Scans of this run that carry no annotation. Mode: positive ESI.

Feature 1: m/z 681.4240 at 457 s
strong (>30%): 146.0962 166.0936 178.1184 184.0686 295.1734 299.1192 299.1328 347.2222 369.2632 405.2804 466.7033 471.1851 501.9530 516.4847 529.3182 548.2686 551.8585 571.2265 595.3060 599.3130 600.2991 610.2913 624.4172 637.3896 639.8506 641.2640 655.3152 663.4183

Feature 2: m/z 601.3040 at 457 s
strong (>30%): 601.3046
medium (5-30%): 81.0732 217.1098 267.1665 322.1676 408.2132 489.2306 555.8015 557.2258 561.3211 563.3119 564.3394 565.8558 572.3005 572.8129 575.3400 592.3021 593.3057
weak (<5%): 133.0909 151.0460 199.1130 215.1828 245.1956 259.1114 314.0858 324.1203 401.2058 542.2295

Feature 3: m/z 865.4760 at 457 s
strong (>30%): 865.4791
medium (5-30%): 186.2066
weak (<5%): 89.0597 366.2321 369.2091 372.1728 374.2904 399.0894 419.6852 451.7195 499.2795 624.8507 643.9082 706.3286 717.3391 761.0098 795.0707 801.5448 803.0928 821.4827 822.5341 823.4990 838.7748 846.0352 848.4000 849.3596 856.9613 860.7866

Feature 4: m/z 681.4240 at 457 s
strong (>30%): 157.0559 183.0343 303.2690 365.1358 420.1353 428.1258 468.2445 485.3319 519.2549 564.7189 565.0370 566.3876 579.5142 583.7518 628.2024 642.9105 646.8705 657.3591 663.3553

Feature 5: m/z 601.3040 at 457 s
strong (>30%): 601.2970
medium (5-30%): 86.0660 101.0609 129.0557 138.0679 152.1072 159.0996 191.1489 201.1794 205.0950 263.1400 311.1468 384.3984 397.2037 426.0615 441.2506 501.7093 519.3011 540.3413 544.2835 556.2991 562.8162 563.3219 566.3558 566.8215 567.4233 573.7943 592.8371

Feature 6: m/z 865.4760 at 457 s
strong (>30%): 865.4821
medium (5-30%): 713.8000
weak (<5%): 213.1066 350.1145 361.1097 447.9352 481.2876 503.3214 514.2991 515.3661 528.1359 557.2720 569.3432 605.3918 632.3685 697.3356 733.4039 772.3881 774.3912 791.3275 803.3843 817.4050 819.4017 819.5330 843.9659 846.0054 849.4487 854.7637

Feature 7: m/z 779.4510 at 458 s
strong (>30%): 439.3574 440.3629
medium (5-30%): 85.0284 111.0457 129.0552 147.0672 305.0881 421.3474 422.3517 597.3729 598.3772
weak (<5%): 159.0292 245.1892

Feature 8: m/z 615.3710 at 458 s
strong (>30%): 203.1922 215.1876 219.1718 245.1911 421.3416 422.3568 439.3501 451.3637 615.3793
medium (5-30%): 121.1046 149.1360 159.0279 175.1423 187.1440 189.1586 195.1802 203.1789 227.1848 231.1773 255.2260 273.2271 293.2250 419.3377 422.3374 439.3776 440.3557 561.3557 597.3691

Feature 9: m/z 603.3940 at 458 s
strong (>30%): 421.3489 439.3618
medium (5-30%): 129.0542 145.1047 149.1444 163.1539 177.1660 187.1547 204.1084 217.1944 219.1785 245.1874 271.2135 273.2237 285.2176 311.1646 356.1506 368.2325 409.3427 409.3616 422.3335 422.3472 428.2973 440.3614 440.3771 490.3743 594.7965 603.3853

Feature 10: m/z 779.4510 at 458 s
strong (>30%): 439.3586
medium (5-30%): 129.0566 159.0311 305.0875 421.3444 422.3518 440.3643 597.3920
weak (<5%): 219.1762 287.0750 323.0977

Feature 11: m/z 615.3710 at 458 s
strong (>30%): 149.1314 159.0288 201.1689 203.1788 219.1723 245.1918 421.3542 439.3417 439.3645
medium (5-30%): 135.1196 161.1336 189.1659 219.1821 227.1825 255.2110 272.2128 299.2390 303.2816 379.3564 403.3348 403.3528 409.3547 422.3384 422.3554 568.3679 579.3506 597.3881 598.4006

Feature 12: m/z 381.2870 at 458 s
strong (>30%): 95.0830 95.0884 109.1051 119.0893 131.0843 133.1012 139.1095 145.1000 147.1159 159.1168 160.1288 161.1356 163.1449 171.1139 173.1325 175.1506 189.1706 201.1624 227.1798 253.2035 257.1896 323.2717
medium (5-30%): 107.0885 119.0830 121.1028 163.1544 209.9447 363.2984

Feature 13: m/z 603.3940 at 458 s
strong (>30%): 245.1940 421.3547 439.3622
medium (5-30%): 124.1245 129.0545 135.1154 163.1517 201.1592 203.1828 205.1575 207.0720 207.1778 211.1390 216.1772 216.1911 231.1769 274.2284 301.2506 363.1768 381.3069 403.3543 409.3421 422.3523 440.3848 455.2893 539.3300 562.2750 585.4367

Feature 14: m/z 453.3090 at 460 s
strong (>30%): 81.0705 93.0757 105.0722 121.1058 135.1198 137.1312 140.0620 147.1160 147.1252 149.1357 163.1476 175.1488 177.1626 177.1759 185.1343 191.1141 201.1620 205.1624 217.1193 232.1613 239.1807 246.1481 251.1834 257.1895 285.1794 285.2166 435.1715 453.3139

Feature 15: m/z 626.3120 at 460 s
strong (>30%): 171.1018 222.1398 230.0745 285.1538 315.1645 349.2103 395.1144 413.1210 445.3467 451.3144 452.3230 453.0419 481.2632 490.2298 493.3139 496.3071 504.8796 556.3044 565.3278 576.2376 596.3223 597.3066
medium (5-30%): 266.0701 318.1693 416.2302 490.7473 505.2344 604.3359

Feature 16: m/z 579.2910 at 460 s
strong (>30%): 89.0428 199.1525 223.1351 266.1996 362.2812 363.3193 365.2504 387.1487 389.7012 396.2663 397.7106 412.2124 481.3983 518.8020 534.3392 534.8560 550.2907 570.3096 570.7962
medium (5-30%): 113.0627 151.0946 231.1763 261.1512 363.2921 439.2036 471.8626 499.3658 509.7772

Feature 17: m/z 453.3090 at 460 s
strong (>30%): 81.0685 93.0763 95.0870 95.0924 99.0826 109.1035 131.0874 135.1200 137.1392 177.1275 177.1705 191.1905 203.1189 203.1774 205.1580 221.1029 229.1648 233.1569 251.1848 253.2070 285.2012 327.2164 347.1575 349.3062 367.1933 391.3374 407.3409 425.1661

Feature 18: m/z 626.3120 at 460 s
strong (>30%): 157.0513 198.1543 285.1340 379.2007 442.0113 490.2305 591.3613 597.3143 597.7939 597.8146 609.3401 610.0588 618.3499
medium (5-30%): 73.0284 134.0921 177.1018 215.0901 219.1307 291.2108 345.1090 351.1694 374.0033 378.1198 453.2091 501.0795 508.2818 544.2667 580.2745

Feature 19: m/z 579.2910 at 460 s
strong (>30%): 328.1833 383.1508 400.3029 424.0968 497.3130 545.2408 550.2834
medium (5-30%): 140.0690 215.0557 217.2017 225.0988 249.0964 261.1784 335.2246 365.0783 380.1942 411.2968 481.0951 503.7280 535.3687 555.6546 561.2972 562.3569 563.3170 565.3239 570.2882

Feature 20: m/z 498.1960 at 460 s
strong (>30%): 99.0464 133.1074 138.1247 142.0943 166.0861 201.1678 203.1107 205.1657 233.1539 257.1688 290.1903 305.1482 305.1636 314.1155 326.3226 329.2248 332.2000 335.1098 410.9875 423.2372 455.3064 463.2878 498.1947
medium (5-30%): 170.9332 195.0750 331.1041 333.1122 395.2572

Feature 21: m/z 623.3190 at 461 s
strong (>30%): 133.0717 248.1045 255.0793 298.1514 372.2852 430.2510 451.7269 501.3116 580.2296 583.3367 586.3398 586.8306 594.3073 594.8110 614.3251 614.8190
medium (5-30%): 171.1098 208.1017 211.0991 281.1725 350.1861 351.1977 379.1891 438.2139 496.2120 531.3102 578.8276 603.8030

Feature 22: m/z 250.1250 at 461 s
strong (>30%): 222.1275 235.1348 235.1452
medium (5-30%): 91.0529 107.0862 119.0870 121.1029 125.1372 135.0754 163.1111 167.0800 176.0603 180.0894 189.0725 190.0740 191.1237 194.1107 195.1147 196.1179 207.1084 208.1027 208.1160 221.1144 222.1035 223.1292 225.0810 234.1270 236.1514

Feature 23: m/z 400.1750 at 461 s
strong (>30%): 181.0628 282.1378 283.1125 284.1165 284.1259 285.1178 285.2596 327.1399 328.1474 344.1530 345.1621 359.2119
medium (5-30%): 95.0874 100.0429 101.0551 103.0559 128.0755 139.0945 141.0230 151.1180 263.1375 281.1363 283.1261 291.1565 319.1883 327.1540 342.3256 357.3145

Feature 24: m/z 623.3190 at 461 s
strong (>30%): 100.1191 203.1148 213.0726 275.1154 341.1009 350.7227 542.9796 582.2566 594.8261 595.2999 606.1401 606.3389 614.3396 614.8333
medium (5-30%): 171.1227 206.0991 220.1089 233.1090 261.1360 297.1745 315.1519 322.1850 331.2395 494.3582 539.1588 567.7621 588.8520 592.3249

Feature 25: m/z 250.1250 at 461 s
strong (>30%): 220.1190 234.1318 235.1286 235.1380
medium (5-30%): 79.0602 91.0601 93.0700 117.0687 119.0441 119.0886 121.0732 134.1048 135.0856 135.1186 136.1060 145.1013 165.0661 168.0838 182.0963 207.1072 208.0921 208.1051 208.1133 209.1118 221.1248 222.1270 234.0858 234.1197

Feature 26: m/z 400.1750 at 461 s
strong (>30%): 148.1253 284.1188 328.1495 344.1362
medium (5-30%): 117.0518 121.1029 154.0604 197.0820 223.1392 225.0707 226.2216 227.0775 229.0569 229.1072 243.1640 271.0804 283.1082 283.1229 283.1516 286.1694 298.1495 314.0719 319.2755 322.3101 343.1358 345.1343 355.2037 382.2905

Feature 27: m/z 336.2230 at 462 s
strong (>30%): 111.0448
medium (5-30%): 83.0522 100.1167 119.0865 121.1070 133.1008 157.1000 159.1180 173.1333
weak (<5%): 121.1004 161.0971

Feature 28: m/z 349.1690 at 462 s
strong (>30%): 291.1567
medium (5-30%): 107.0899 145.1073 165.0955 167.1439 191.1129 209.1586 220.1518 231.1327 249.1467 292.1656 315.0871 331.1814 332.1858
weak (<5%): 99.0536 121.1004 133.1096 167.0795 203.0586 263.1720 276.1262 323.0250

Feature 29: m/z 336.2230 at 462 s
strong (>30%): 111.0435
medium (5-30%): 83.0471 100.1117 119.0861 121.1018 133.1023 159.1188
weak (<5%): 100.1202 119.0927 143.0841 161.0985 201.1265

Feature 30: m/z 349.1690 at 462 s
strong (>30%): 249.1455 291.1560
medium (5-30%): 103.0582 109.1107 123.1206 167.1473 169.1258 191.1045 205.0656 209.1534 211.0568 231.1406 250.1544 267.1325 292.1639 319.2264 331.1913 332.1998
weak (<5%): 151.1343 244.1706 267.0706 275.1624

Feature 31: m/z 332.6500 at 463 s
strong (>30%): 105.0369
medium (5-30%): 77.0391 105.0285 107.0893 152.1137 159.1174 167.0213 169.1029 171.1230 173.0572 177.0980 186.0226 187.0024 197.0951 201.0060 206.1466 215.1015 215.1116 223.0320 225.0179 235.1114 241.0157 243.1072 258.0031 273.0724 279.0989 298.3196 301.0468

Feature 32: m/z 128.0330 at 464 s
strong (>30%): 102.0471
medium (5-30%): 78.0468 103.0511 126.0419 126.0488
weak (<5%): 76.0357

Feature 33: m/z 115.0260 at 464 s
strong (>30%): 63.0226 89.0385 89.0451
medium (5-30%): 62.0163 63.0195 65.0331 65.0377 65.0425 74.0034 74.0084 74.0176 75.0071 87.0217 92.9317

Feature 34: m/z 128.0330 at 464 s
strong (>30%): 102.0462
medium (5-30%): 77.0394 78.0447 102.0541 126.0484
weak (<5%): 103.0519

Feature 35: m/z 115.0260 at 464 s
strong (>30%): 63.0237 65.0377 75.0083 89.0365 89.0419
medium (5-30%): 75.0032 86.0092 86.0155 90.0475

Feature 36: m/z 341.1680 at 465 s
strong (>30%): 139.0040
medium (5-30%): 69.0013 108.0937 111.0103 121.1107 132.0439 140.0020 145.1000 157.0114 170.1064 171.9942 186.2247 191.0734 201.0974 203.1903 216.1345 219.0908 227.1864 243.1100 251.1844 255.1711 259.1748 260.1787 267.1260 301.0845 324.1774 324.2823 341.1716

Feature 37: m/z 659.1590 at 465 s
strong (>30%): 265.1103 453.1257 454.1193
medium (5-30%): 111.0828 149.0223 155.1325 207.0601 208.1433 221.1515 287.0857 305.0868 329.1560 401.1998 416.2357 435.1127 453.1065 493.1562 511.1269 511.1487 511.1730 524.6507 538.3043 616.4210 625.4351 630.2689 643.4257 650.3631 652.1128

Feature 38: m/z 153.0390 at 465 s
strong (>30%): 70.9971 127.0487 127.0558 128.0654 151.0559 151.0666
medium (5-30%): 58.0664 70.9881 115.0503 126.0410 126.0504 126.9546 126.9683 128.0596

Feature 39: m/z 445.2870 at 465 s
strong (>30%): 105.0322 122.1068 134.1009 153.0105 176.1300 181.1832 189.0562 189.0659 203.0701 214.1286 227.1501 250.1533 256.1754 257.1119 265.2598 285.1885 309.2915 331.1068 359.2242 374.6599 403.1533 410.2750 412.4644 427.2160 428.2244
medium (5-30%): 100.0848 256.1953 432.0814

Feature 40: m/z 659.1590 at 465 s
strong (>30%): 207.0690 265.1104 306.2887 435.1069 436.1033 453.1161 453.1367 469.1669 511.1650 618.3541 625.2195 650.3731
medium (5-30%): 179.0743 305.1059 335.1609 336.2674 370.1209 372.1529 372.1657 397.2281 453.1043 469.7446 485.7547 498.1716 535.1899 538.2575 566.3023 588.3242

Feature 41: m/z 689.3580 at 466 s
strong (>30%): 84.0892 89.0630 91.0412 101.0637 380.1098 399.2035 400.2059 492.2372 506.0947 515.0343 569.2358 573.3298 606.1520 618.2990 660.8566 673.3815 680.3687 682.6915
medium (5-30%): 185.0787 233.1667 279.1062 387.1372 450.2224 462.2000 489.2331 561.3569 660.3427 660.3690

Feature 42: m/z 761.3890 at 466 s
strong (>30%): 761.3867
weak (<5%): 99.0546 133.0947 340.0928 381.1340 399.2148 415.2491 423.1689 431.8633 448.3388 450.7387 491.2325 509.2471 600.3795 603.9003 625.8727 640.8251 658.1850 663.3617 667.6637 669.1942 672.8463 690.8259 704.8224 706.9238 733.3732 739.5921 745.4280

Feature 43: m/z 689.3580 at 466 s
strong (>30%): 689.3655
medium (5-30%): 660.8469 680.3876
weak (<5%): 133.0817 215.1100 269.0854 319.1848 327.2088 334.1425 340.6974 349.6818 372.2483 399.1970 448.2613 474.5648 493.0892 496.3143 501.8021 515.2109 573.3870 610.3387 611.3220 635.2930 635.8812 648.1835 660.3432 676.5743 680.3640

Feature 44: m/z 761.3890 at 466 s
strong (>30%): 117.0930 133.0870 361.1210 399.2084 431.1522 443.7503 511.7280 519.2232 528.1027 532.2478 674.8610 682.8126 690.8386 718.3184
medium (5-30%): 83.0841 213.0859 345.1454 375.1828 456.2774 553.5049 595.2655 644.3610 685.0657 698.9967 718.2739 727.4365 743.4050 754.3043

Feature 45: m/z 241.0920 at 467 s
strong (>30%): 91.0535 91.0598 93.0705 95.0938 105.0705 107.0898 109.1082 128.0636 129.0706 143.0860 171.0836 172.0969 185.1356 200.1137 212.1096 213.1191 226.1207
medium (5-30%): 95.0874 105.0350 107.0817 109.1016 115.0542 127.0536 135.1133 139.0756 153.0734 157.0704 165.9321

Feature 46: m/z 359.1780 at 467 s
strong (>30%): 129.0186 139.0037
medium (5-30%): 111.0072 135.1211 140.0048 157.0157 183.0613 185.0783 205.1190 234.1303 278.1004 299.1596
weak (<5%): 115.0798 127.1123 173.1311

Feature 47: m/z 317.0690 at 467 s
strong (>30%): 153.1362 153.1444 235.2207
medium (5-30%): 121.0669 130.8364 149.1060 156.0985 163.0824 165.1328 169.0982 171.1268 191.8455 197.0710 202.1621 209.1200 216.1426 218.0965 235.1077 235.2119 236.1282 236.2245 244.2025 272.1902 276.1747 277.0917 277.1996 278.2095 300.2766

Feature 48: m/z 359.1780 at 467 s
strong (>30%): 111.0070 129.0174 139.0034
medium (5-30%): 68.9975 112.0108 123.1133 126.0335 128.9761 135.1168 147.0326 157.0113 171.0990 171.1260 175.1512 177.0733 184.0758 185.0781 188.1133 213.0870 220.1355 235.2142 236.8981 259.2321 285.1204 309.1006 319.2103 332.2318 341.2977

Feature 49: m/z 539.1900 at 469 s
strong (>30%): 281.1002 367.1366 453.1767
medium (5-30%): 195.0620 195.0745 196.0801 282.1051 297.1702 368.1431 454.1772 521.3022
weak (<5%): 258.2781 363.2119 454.1955 469.1503 522.3635

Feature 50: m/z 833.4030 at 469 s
strong (>30%): 225.0760 293.2201 305.1844 389.1133 445.7440 461.1541 559.3074 581.2863 583.3046 592.2823 599.3145 605.3332 645.6358 668.8693 677.2299 698.3839 745.9172 751.2999 771.5059 775.4800 783.3594 787.1839 787.9636 792.2644 792.4683 797.3604 812.7570 823.1046

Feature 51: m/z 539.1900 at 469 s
strong (>30%): 281.1015 367.1319 367.1446 453.1769
medium (5-30%): 195.0606 195.0700 253.1763 276.7319 368.1467 388.3436 426.2602 454.1833 537.0495
weak (<5%): 133.0833 339.1703

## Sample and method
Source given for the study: cover crops
Preparation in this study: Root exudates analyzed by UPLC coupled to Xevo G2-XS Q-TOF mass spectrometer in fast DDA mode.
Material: root exudate
Data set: CoverCrop RootExudates LCMS/MS DDA
Accession: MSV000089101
